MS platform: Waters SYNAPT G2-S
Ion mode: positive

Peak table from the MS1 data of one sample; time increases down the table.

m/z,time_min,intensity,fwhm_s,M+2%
178.122,8.52,2.9e2,31,-
230.246,8.52,2.5e2,36,-
162.104,8.52,2.2e2,47,-
350.256,8.52,1.7e2,31,-
149.083,8.52,1.4e2,31,-
140.994,8.57,4.2e2,95,-
383.307,8.57,3.5e2,28,-
101.965,8.57,2.5e2,68,-
167.987,8.57,2.3e2,67,-
104.071,8.57,2.1e2,56,-
100.957,8.63,2.2e3,145,-
430.389,8.63,1.1e3,12,-
311.125,8.63,4.2e2,112,-
119.958,8.63,1.9e2,75,-
269.209,8.71,1.8e3,20,-
395.240,8.71,1.7e3,28,-
399.250,8.71,1.6e3,23,-
473.306,8.71,1.4e3,13,-
353.229,8.71,1.3e3,23,-
317.208,8.71,1.1e3,24,-
579.352,8.71,9.2e2,16,-
605.387,8.71,6.3e2,25,-
132.056,8.71,3.6e2,59,-
142.988,8.71,2.9e2,83,-
441.221,8.71,2.7e2,16,-
220.109,8.71,2.5e2,28,-
727.434,8.77,1.4e3,16,-
279.194,8.77,1.2e3,16,-
100.511,8.77,4.9e2,115,-
353.174,8.77,3.7e2,25,-
277.214,8.84,1.3e3,25,-
705.420,8.84,5.4e2,23,-
508.383,8.84,5.1e2,21,-
349.235,8.84,4.2e2,45,-
561.394,8.90,1.8e3,12,-
383.182,8.90,6.3e2,16,-
319.223,8.90,4.7e2,36,-
133.064,8.98,1.2e3,152,-
226.158,8.98,4.4e2,49,-
678.477,9.04,2.3e3,20,-
291.229,9.04,1.1e3,20,-
174.091,9.04,4.2e2,56,-
331.209,9.04,3.0e2,36,-
550.430,9.10,2.0e3,23,-
313.213,9.10,2.0e3,28,-
347.198,9.10,1.4e3,16,-
345.239,9.10,7.1e2,36,-
619.439,9.10,6.7e2,32,-
321.237,9.18,6.6e2,23,-
265.253,9.18,3.1e2,25,-
132.056,9.18,2.8e2,20,-
247.168,9.18,2.6e2,20,-
315.229,9.23,1.3e3,16,-
307.225,9.23,6.6e2,20,-
400.216,9.23,3.4e2,28,-
153.067,9.23,2.9e2,44,-
119.089,9.23,2.3e2,28,-
305.245,9.31,1.5e3,25,-
579.346,9.31,1.3e3,20,-
677.480,9.31,1.2e3,20,-
309.203,9.31,1.1e3,17,-
157.084,9.31,4.9e2,17,-
413.288,9.31,4.7e2,45,-
423.266,9.31,4.4e2,24,-
453.281,9.31,4.0e2,17,-
575.410,9.31,3.8e2,28,-
619.426,9.31,3.4e2,37,-
289.127,9.31,2.5e2,36,-
357.238,9.37,2.2e3,20,-
473.344,9.37,2.1e3,17,-
581.330,9.37,9.7e2,12,-
239.091,9.37,7.8e2,20,-
622.470,9.37,7.2e2,28,-
136.048,9.37,5.6e2,37,-
374.302,9.37,5.2e2,15,-
220.112,9.37,4.3e2,129,-
133.088,9.37,4.2e2,40,-
391.283,9.37,4.0e2,24,-
371.163,9.37,3.6e2,53,-
329.207,9.37,2.8e2,25,-
323.219,9.37,2.3e2,32,-
557.093,9.45,2.1e3,15,-
558.095,9.45,1.4e3,15,-
536.164,9.45,1.1e3,17,-
447.272,9.45,1.0e3,28,-
421.232,9.45,8.2e2,170,-
541.122,9.45,7.4e2,15,-
355.244,9.45,7.3e2,28,-
138.056,9.45,6.2e2,117,-
343.222,9.45,5.2e2,32,-
343.172,9.45,3.2e2,41,-
445.282,9.45,2.9e2,20,-
236.999,9.45,2.8e2,24,-
337.104,9.51,1.5e3,193,-
373.232,9.51,1.4e3,24,-
236.168,9.51,8.7e2,251,-
351.251,9.51,7.9e2,20,-
304.300,9.51,6.3e2,162,-
319.260,9.51,4.5e2,20,-
745.593,9.51,3.9e2,24,-
242.848,9.51,3.7e2,40,-
442.298,9.51,3.4e2,70,-
489.300,9.51,2.8e2,25,-
663.463,9.57,2.1e3,28,-
427.301,9.57,2.0e3,40,-
329.227,9.57,7.1e2,20,-
467.294,9.57,6.5e2,24,-
595.343,9.57,6.5e2,28,-
664.516,9.57,6.5e2,33,-
339.249,9.57,5.9e2,32,-
407.275,9.57,5.5e2,25,-
195.122,9.57,4.9e2,53,-
185.889,9.57,3.7e2,65,-
550.625,9.57,3.7e2,17,-
141.066,9.57,3.5e2,28,-
430.244,9.57,3.4e2,25,-
493.226,9.57,3.1e2,40,-
221.076,9.57,2.9e2,40,-
359.199,9.57,2.7e2,37,-
122.071,9.57,2.4e2,20,-
282.279,9.65,2.0e3,28,-
427.244,9.65,1.3e3,25,-
114.067,9.65,1.2e3,145,-
531.385,9.65,1.2e3,25,-
415.276,9.65,7.3e2,20,-
437.288,9.65,4.8e2,32,-
540.798,9.65,4.6e2,17,-
136.087,9.65,4.4e2,48,-
388.850,9.65,3.3e2,73,-
381.261,9.65,3.1e2,65,-
184.889,9.71,2.2e3,105,-
793.559,9.71,1.6e3,17,-
200.863,9.71,1.5e3,105,-
609.359,9.71,1.4e3,21,-
481.309,9.71,7.0e2,37,-
320.863,9.71,6.8e2,64,-
515.355,9.71,6.2e2,25,-
333.276,9.71,5.7e2,37,-
269.209,9.71,3.8e2,28,-
705.524,9.71,3.6e2,65,-
139.087,9.71,3.4e2,45,-
257.099,9.71,3.3e2,57,-
706.130,9.71,2.6e2,28,-
250.178,9.79,1.8e3,17,-
353.266,9.79,1.6e3,21,-
282.221,9.79,1.3e3,214,-
481.312,9.79,1.0e3,25,-
427.304,9.79,7.6e2,25,-
350.252,9.79,6.0e2,65,-
149.083,9.79,6.0e2,44,-
399.245,9.79,6.0e2,37,-
623.374,9.79,5.1e2,42,-
725.559,9.79,4.7e2,25,-
104.071,9.79,4.7e2,100,-
151.087,9.79,4.6e2,214,-
157.084,9.79,4.4e2,218,-
143.959,9.79,4.3e2,156,-
436.856,9.79,3.9e2,24,-
135.092,9.79,3.4e2,42,-
761.592,9.79,3.3e2,33,-
225.111,9.79,3.2e2,65,-
181.096,9.79,2.8e2,45,-
377.208,9.79,2.7e2,37,-
268.850,9.85,9.0e2,32,-
761.569,9.85,6.6e2,100,-
136.049,9.85,5.7e2,161,-
733.554,9.85,5.6e2,33,-
152.022,9.85,4.7e2,239,-
177.113,9.85,3.8e2,85,-
359.106,9.85,3.4e2,32,-
577.245,9.85,3.2e2,77,-
379.113,9.93,1.4e3,20,-
343.074,9.93,1.1e3,24,-
447.101,9.93,1.1e3,24,-
343.131,9.93,1.1e3,37,-
216.837,9.93,8.5e2,73,-
463.073,9.93,7.6e2,20,-
395.087,9.93,6.7e2,20,-
231.120,9.93,6.2e2,60,-
125.071,9.93,5.7e2,126,-
274.170,9.93,5.4e2,70,-
226.160,9.93,5.1e2,73,-
259.115,9.93,5.1e2,118,-
533.220,9.93,4.1e2,78,-
422.882,9.93,2.5e2,45,-
385.270,9.98,7.1e2,24,-
457.327,9.98,6.6e2,24,-
495.327,9.98,5.4e2,32,-
473.305,9.98,4.6e2,52,-
368.870,9.98,4.5e2,57,-
166.110,9.98,3.7e2,28,-
128.955,9.98,3.4e2,105,-
561.360,9.98,3.4e2,57,-
259.151,9.98,3.3e2,81,-
167.081,9.98,3.1e2,28,-
148.113,10.04,1.9e3,258,-
273.094,10.04,1.7e3,238,-
174.083,10.04,7.9e2,223,-
449.198,10.04,5.1e2,93,-
377.177,10.04,4.0e2,80,-
